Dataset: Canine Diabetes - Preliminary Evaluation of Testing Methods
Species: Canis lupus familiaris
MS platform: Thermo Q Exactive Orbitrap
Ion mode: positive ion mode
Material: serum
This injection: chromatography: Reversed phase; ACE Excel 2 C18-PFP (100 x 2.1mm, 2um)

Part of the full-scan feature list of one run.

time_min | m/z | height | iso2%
0.73 | 154.0475 | 2.3e5 | -
0.73 | 135.0648 | 2.1e5 | -
0.73 | 128.0703 | 2.0e5 | -
0.74 | 263.0726 | 1.2e6 | -
0.74 | 152.0372 | 1.2e6 | -
0.74 | 87.0440 | 6.7e5 | -
0.74 | 289.0909 | 6.2e5 | -
0.74 | 115.0753 | 5.4e5 | -
0.74 | 357.1061 | 4.6e5 | -
0.74 | 81.0335 | 4.4e5 | -
0.74 | 409.1114 | 4.3e5 | -
0.74 | 407.0747 | 4.2e5 | -
0.74 | 298.0611 | 3.9e5 | -
0.74 | 91.0389 | 3.7e5 | -
0.74 | 162.0755 | 2.5e5 | -
0.74 | 179.0546 | 2.3e5 | -
0.74 | 229.0489 | 5.3e5 | -
0.74 | 247.0415 | 5.0e5 | -
0.74 | 83.0491 | 2.9e5 | -
0.74 | 73.0283 | 2.0e5 | -
0.74 | 125.0234 | 2.0e5 | -
0.74 | 200.0445 | 1.7e5 | -
0.74 | 233.0621 | 3.7e5 | -
0.74 | 273.0782 | 2.1e5 | -
0.74 | 259.5722 | 2.0e5 | -
0.75 | 468.1406 | 6.1e5 | -
0.75 | 244.1281 | 5.7e5 | -
0.75 | 266.1101 | 5.3e5 | -
0.75 | 221.5657 | 2.6e5 | -
0.75 | 385.1441 | 2.2e5 | -
0.75 | 579.1484 | 2.0e5 | -
0.75 | 296.0653 | 9.4e5 | -
0.75 | 263.0847 | 6.1e5 | -
0.75 | 212.1026 | 5.1e5 | -
0.75 | 252.1074 | 3.3e5 | -
0.75 | 218.1499 | 3.2e5 | -
0.75 | 105.0545 | 1.9e5 | -
0.75 | 238.5634 | 1.9e5 | -
0.75 | 467.1437 | 1.8e5 | -
0.75 | 121.5700 | 4.1e5 | -
0.75 | 95.0600 | 2.6e5 | -
0.75 | 102.0660 | 2.4e5 | -
0.75 | 332.1446 | 2.2e5 | -
0.76 | 122.0692 | 9.6e5 | -
0.76 | 205.1542 | 1.3e6 | -
0.76 | 170.0420 | 1.1e6 | -
0.76 | 150.1122 | 1.3e6 | -
0.76 | 120.1017 | 1.1e6 | -
0.76 | 233.1490 | 9.9e5 | -
0.76 | 302.1337 | 8.6e5 | -
0.76 | 309.1282 | 8.6e5 | -
0.76 | 178.1071 | 6.4e5 | -
0.76 | 83.0215 | 4.6e5 | -
0.76 | 168.0569 | 3.4e5 | -
0.76 | 445.0853 | 3.1e5 | -
0.76 | 186.1235 | 2.6e5 | -
0.76 | 80.9478 | 2.4e5 | -
0.76 | 238.1177 | 2.0e5 | -
0.77 | 214.0583 | 1.1e6 | 10
0.77 | 353.0801 | 7.3e5 | 9
0.77 | 252.1335 | 4.0e5 | -
0.77 | 331.0961 | 2.6e5 | -
0.77 | 265.0222 | 6.1e5 | -
0.77 | 373.1795 | 3.4e5 | -
0.77 | 363.1296 | 3.4e5 | -
0.77 | 173.0551 | 2.5e5 | -
0.77 | 325.0546 | 1.8e5 | -
0.77 | 305.1132 | 1.3e6 | -
0.77 | 306.2126 | 1.3e6 | -
0.77 | 358.2074 | 9.6e5 | -
0.77 | 315.1628 | 8.0e5 | -
0.77 | 315.2016 | 4.0e5 | -
0.77 | 201.9833 | 3.3e5 | -
0.77 | 308.2167 | 3.0e5 | -
0.77 | 70.0650 | 1.7e5 | -
0.78 | 118.0617 | 8.8e5 | -
0.78 | 220.0664 | 3.7e5 | -
0.78 | 217.1289 | 2.6e5 | -
0.78 | 102.0913 | 2.2e5 | -
0.78 | 281.2062 | 9.4e5 | -
0.78 | 149.0265 | 9.4e5 | -
0.78 | 210.0165 | 5.6e5 | -
0.78 | 255.1067 | 3.0e5 | -
0.78 | 384.0621 | 2.0e5 | -
0.78 | 282.1177 | 1.9e5 | -
0.78 | 133.0967 | 1.8e5 | -
0.78 | 75.0440 | 1.1e6 | -
0.78 | 119.0337 | 8.2e5 | -
0.78 | 164.0915 | 6.7e5 | -
0.78 | 113.0709 | 4.4e5 | -
0.78 | 273.1199 | 3.8e5 | -
0.78 | 177.0994 | 3.4e5 | -
0.78 | 200.0436 | 2.6e5 | -
0.78 | 191.0657 | 2.5e5 | -
0.78 | 172.9558 | 2.1e5 | -
0.78 | 103.0499 | 1.7e5 | -
0.79 | 74.0234 | 3.3e5 | -
0.79 | 357.0695 | 3.1e5 | -
0.79 | 143.1066 | 2.4e5 | -
0.79 | 208.0813 | 2.0e5 | -
0.79 | 246.0668 | 1.9e5 | -
0.79 | 177.0066 | 8.6e5 | -
0.79 | 146.0812 | 6.8e5 | -
0.79 | 151.0386 | 3.2e5 | -
0.79 | 112.0284 | 3.1e5 | -
0.79 | 192.9790 | 2.2e5 | -
0.79 | 334.2067 | 1.9e5 | -
0.79 | 377.0597 | 1.7e5 | -
0.79 | 365.1040 | 9.7e5 | -
0.79 | 156.0357 | 5.7e5 | -
0.79 | 95.5227 | 3.5e5 | -
0.79 | 130.5251 | 3.1e5 | -
0.79 | 104.5278 | 3.0e5 | -
0.79 | 289.0447 | 1.8e5 | -
0.79 | 203.0147 | 7.8e5 | -
0.79 | 360.1490 | 7.6e5 | -
0.79 | 255.0635 | 4.3e5 | -
0.79 | 238.9907 | 2.9e5 | -
0.79 | 132.1021 | 2.7e5 | -
0.80 | 310.1125 | 1.3e6 | -
0.80 | 131.0560 | 6.7e5 | -
0.80 | 317.0945 | 3.5e5 | -
0.80 | 224.0476 | 3.1e5 | -
0.80 | 203.1384 | 8.3e5 | -
0.80 | 332.0940 | 3.4e5 | -
0.80 | 73.0396 | 1.9e5 | -
0.80 | 145.0260 | 7.9e5 | -
0.80 | 160.0477 | 6.9e5 | -
0.80 | 268.0556 | 5.4e5 | -
0.80 | 446.1851 | 3.6e5 | -
0.80 | 168.0431 | 2.9e5 | -
0.81 | 257.0457 | 7.0e5 | -
0.81 | 189.0337 | 6.7e5 | -
0.81 | 491.3032 | 4.3e5 | -
0.81 | 195.5987 | 4.2e5 | -
0.81 | 187.0292 | 3.8e5 | -
0.81 | 469.3216 | 3.7e5 | -
0.81 | 186.0105 | 3.2e5 | -
0.81 | 128.0756 | 5.0e5 | -
0.81 | 160.0964 | 3.8e5 | -
0.81 | 202.0381 | 3.7e5 | -
0.81 | 113.0332 | 3.4e5 | -
0.81 | 284.1333 | 3.1e5 | -
0.81 | 274.0912 | 1.8e5 | -
0.81 | 119.5156 | 4.7e5 | -
0.81 | 105.1039 | 4.5e5 | -
0.81 | 292.1019 | 4.2e5 | -
0.81 | 355.0409 | 3.5e5 | -
0.81 | 254.1380 | 3.4e5 | -
0.81 | 248.9465 | 3.0e5 | -
0.82 | 178.0244 | 9.4e5 | -
0.82 | 243.0031 | 7.5e5 | -
0.82 | 138.0239 | 2.8e5 | -
0.82 | 137.5266 | 1.3e6 | -
0.82 | 70.0125 | 4.9e5 | -
0.82 | 105.0674 | 4.6e5 | -
0.82 | 113.0233 | 4.0e5 | -
0.82 | 184.0635 | 3.6e5 | -
0.82 | 99.0553 | 3.4e5 | -
0.82 | 258.9749 | 2.1e5 | -
0.82 | 149.0340 | 4.0e5 | -
0.83 | 125.0231 | 1.8e5 | -
0.83 | 129.0547 | 1.0e6 | -
0.83 | 191.1021 | 8.0e5 | -
0.83 | 131.5334 | 5.5e5 | -
0.83 | 162.1121 | 4.0e5 | -
0.83 | 265.0222 | 3.4e5 | -
0.83 | 143.0413 | 3.2e5 | -
0.83 | 136.5074 | 3.0e5 | -
0.83 | 306.0925 | 2.2e5 | -
0.83 | 309.1283 | 2.1e5 | -
0.83 | 249.0275 | 2.1e5 | -
0.83 | 188.0225 | 1.7e5 | -
0.83 | 187.0573 | 9.8e5 | -
0.83 | 173.0417 | 8.6e5 | -
0.83 | 177.0867 | 5.1e5 | -
0.83 | 231.0105 | 4.9e5 | -
0.83 | 156.0263 | 3.8e5 | -
0.83 | 111.0552 | 3.2e5 | -
0.83 | 168.0862 | 2.8e5 | -
0.83 | 131.0698 | 2.4e5 | -
0.83 | 243.1826 | 2.3e5 | -
0.83 | 226.0551 | 5.5e5 | -
0.83 | 275.1340 | 5.1e5 | -
0.83 | 130.5255 | 4.2e5 | -
0.83 | 191.0181 | 2.3e5 | -
0.83 | 190.9858 | 2.1e5 | -
0.83 | 144.9919 | 2.0e5 | -
0.84 | 134.0446 | 1.1e6 | -
0.84 | 151.0391 | 4.2e5 | -
0.84 | 124.5253 | 3.8e5 | -
0.84 | 149.9400 | 2.6e5 | -
0.84 | 140.5384 | 1.8e5 | -
0.84 | 133.0494 | 6.6e5 | -
0.84 | 246.1804 | 1.9e5 | -
0.84 | 280.9945 | 1.9e5 | -
0.84 | 102.5125 | 1.8e5 | -
0.84 | 205.0815 | 3.7e5 | -
0.84 | 114.0549 | 3.1e5 | -
0.85 | 191.1497 | 1.3e6 | -
